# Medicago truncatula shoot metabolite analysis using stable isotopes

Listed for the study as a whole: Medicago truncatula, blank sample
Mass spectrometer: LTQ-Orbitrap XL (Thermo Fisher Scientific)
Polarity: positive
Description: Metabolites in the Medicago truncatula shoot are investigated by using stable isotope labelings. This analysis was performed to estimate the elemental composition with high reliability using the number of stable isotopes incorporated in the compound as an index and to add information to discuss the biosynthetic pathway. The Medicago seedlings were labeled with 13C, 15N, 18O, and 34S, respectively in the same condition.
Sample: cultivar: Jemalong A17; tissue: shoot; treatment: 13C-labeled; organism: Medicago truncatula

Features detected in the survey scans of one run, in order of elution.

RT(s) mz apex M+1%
1724 504.285 1.5e5 -
1724 505.288 1.2e5 -
1724 944.450 1.2e5 70
1728 574.282 1.7e5 -
1728 573.279 1.5e5 -
1728 575.286 1.4e5 -
1728 576.289 1.3e5 43
1729 690.386 3.9e5 -
1729 691.389 3.4e5 -
1729 689.383 3.3e5 -
1729 688.379 2.9e5 -
1729 692.393 2.8e5 -
1729 687.376 2.3e5 -
1729 693.396 2.1e5 43
1729 973.503 1.4e5 -
1729 685.369 1.3e5 -
1731 449.263 1.9e5 36
1731 686.372 1.8e5 -
1731 979.523 1.8e5 51
1731 449.240 1.5e5 -
1731 661.289 1.3e5 -
1731 450.266 1.3e5 -
1731 199.559 1.2e5 -
1731 447.256 1.2e5 -
1731 450.244 1.2e5 -
1732 451.701 2.8e5 -
1732 255.072 2.6e5 -
1732 442.230 2.2e5 -
1732 207.060 2.2e5 -
1732 663.297 1.8e5 118
1732 338.136 1.8e5 -
1732 343.161 1.3e5 -
1732 256.076 1.3e5 -
1732 662.293 1.2e5 92
1733 863.446 6.6e5 86
1733 255.081 6.6e5 -
1733 862.442 6.3e5 -
1733 475.278 6.2e5 -
1733 376.164 6.2e5 -
1733 860.436 5.9e5 -
1733 257.088 5.7e5 -
1733 875.455 5.6e5 -
1733 375.160 5.3e5 -
1733 356.146 5.2e5 -
1733 377.167 5.1e5 -
1733 479.291 5.1e5 9
1733 474.274 4.6e5 -
1733 254.078 4.6e5 -
1733 360.160 4.1e5 -
1733 859.432 4.1e5 -
1733 374.157 4.0e5 -
1733 432.227 3.9e5 -
1733 874.452 3.6e5 -
1733 355.143 3.5e5 -
1733 433.230 3.4e5 -
1733 858.429 3.2e5 -
1733 431.223 3.2e5 -
1733 664.301 3.0e5 99
1733 238.074 3.0e5 -
1733 258.091 2.9e5 -
1733 253.074 2.9e5 -
1733 378.170 2.8e5 -
1733 254.069 2.8e5 -
1733 339.139 2.8e5 -
1733 237.071 2.7e5 -
1733 324.147 2.7e5 -
1733 430.220 2.6e5 -
1733 323.144 2.5e5 -
1733 373.153 2.5e5 -
1733 253.066 2.5e5 -
1733 325.151 2.3e5 -
1733 340.142 2.3e5 -
1733 239.077 2.3e5 -
1733 132.056 2.3e5 -
1733 873.449 2.2e5 -
1733 341.146 2.0e5 -
1733 236.067 2.0e5 -
1733 354.139 2.0e5 -
1733 857.426 1.9e5 -
1733 206.057 1.9e5 -
1733 252.071 1.9e5 -
1733 208.063 1.9e5 -
1733 685.297 1.8e5 -
1733 252.062 1.8e5 -
1733 684.294 1.8e5 -
1733 686.301 1.7e5 -
1733 687.304 1.7e5 -
1733 322.141 1.7e5 -
1733 434.233 1.7e5 -
1733 429.216 1.6e5 -
1733 131.053 1.6e5 -
1733 884.425 1.6e5 72
1733 133.059 1.5e5 -
1733 452.705 1.5e5 -
1733 372.150 1.5e5 -
1733 472.268 1.5e5 -
1733 341.155 1.5e5 -
1733 235.064 1.4e5 -
1733 342.158 1.4e5 -
1733 251.059 1.4e5 -
1733 234.587 1.4e5 -
1733 340.151 1.3e5 -
1733 312.147 1.3e5 -
1733 353.136 1.3e5 -
1733 688.307 1.3e5 65
1733 240.081 1.3e5 -
1733 205.053 1.3e5 -
1733 856.422 1.2e5 -
1733 360.169 1.2e5 -
1733 337.132 1.2e5 -
1733 683.290 1.2e5 -
1733 371.147 1.2e5 -
1733 872.445 1.2e5 -
1733 251.068 1.2e5 -
1733 321.137 1.2e5 -
1733 342.149 1.2e5 -
1733 359.165 1.2e5 -
1733 306.137 1.2e5 -
1735 473.271 3.2e5 -
1736 235.590 1.9e5 -
1736 235.089 1.7e5 -
1736 199.057 1.5e5 -
1736 236.092 1.4e5 -
1736 471.177 1.2e5 -
1736 469.170 1.2e5 -
1738 862.562 1.6e5 85
1738 470.173 1.4e5 -
1738 860.555 1.2e5 -
1739 861.559 1.3e5 -
1745 662.390 1.3e5 -
1745 661.387 1.3e5 -
1745 663.394 1.2e5 -
1748 493.279 4.4e5 -
1748 495.286 2.8e5 -
1748 492.275 2.8e5 -
1748 474.246 2.4e5 -
1748 498.234 1.8e5 -
1748 500.241 1.3e5 -
1748 497.231 1.3e5 -
1750 477.256 5.8e5 -
1750 476.252 5.1e5 -
1750 494.282 4.0e5 -
1750 478.259 3.9e5 -
1750 475.249 3.7e5 -
1750 499.238 1.8e5 -
1750 491.272 1.4e5 -
1750 318.228 1.2e5 20
1752 177.149 6.6e5 10
1752 879.468 1.4e5 -
1752 880.471 1.4e5 81
1752 878.465 1.4e5 -
1752 358.153 1.2e5 -
1752 477.284 1.2e5 -
1752 877.461 1.2e5 -
1754 1089.550 2.4e5 55
1756 1117.545 1.6e5 78
1766 649.396 1.2e5 38
1770 389.232 2.5e5 -
1770 372.205 2.1e5 -
1770 388.229 2.1e5 -
1770 371.202 1.9e5 -
1770 387.225 1.7e5 -
1770 390.235 1.7e5 37
1770 373.209 1.5e5 34
1770 370.199 1.3e5 -
1772 449.253 2.7e5 -
1772 448.249 2.5e5 -
1772 450.256 2.1e5 -
1772 447.246 2.0e5 -
1772 177.149 1.6e5 -
1772 446.243 1.3e5 -
1775 527.269 1.4e5 -
1786 490.268 2.0e5 -
1786 489.265 1.8e5 -
1786 488.261 1.2e5 -
1789 102.034 3.4e5 -
1789 491.271 1.8e5 -
1794 957.507 2.7e5 53
1801 505.315 5.8e5 -
1801 506.319 5.3e5 -
1801 504.312 4.8e5 -
1801 488.289 4.6e5 -
1801 489.292 4.2e5 -
1801 487.286 3.9e5 -
1801 507.322 3.1e5 -
1801 503.309 2.7e5 -
1801 490.296 2.5e5 -
1801 486.282 2.3e5 -
1801 432.226 2.3e5 -
1801 433.229 1.9e5 -
1801 510.271 1.6e5 -
1801 431.223 1.6e5 -
1801 509.267 1.5e5 -
1801 511.274 1.5e5 -
1803 971.487 1.2e5 43
1808 491.271 1.2e5 -
1810 737.416 1.5e5 -
1810 738.419 1.4e5 -
1810 490.268 1.3e5 -
1815 1143.681 2.9e5 100
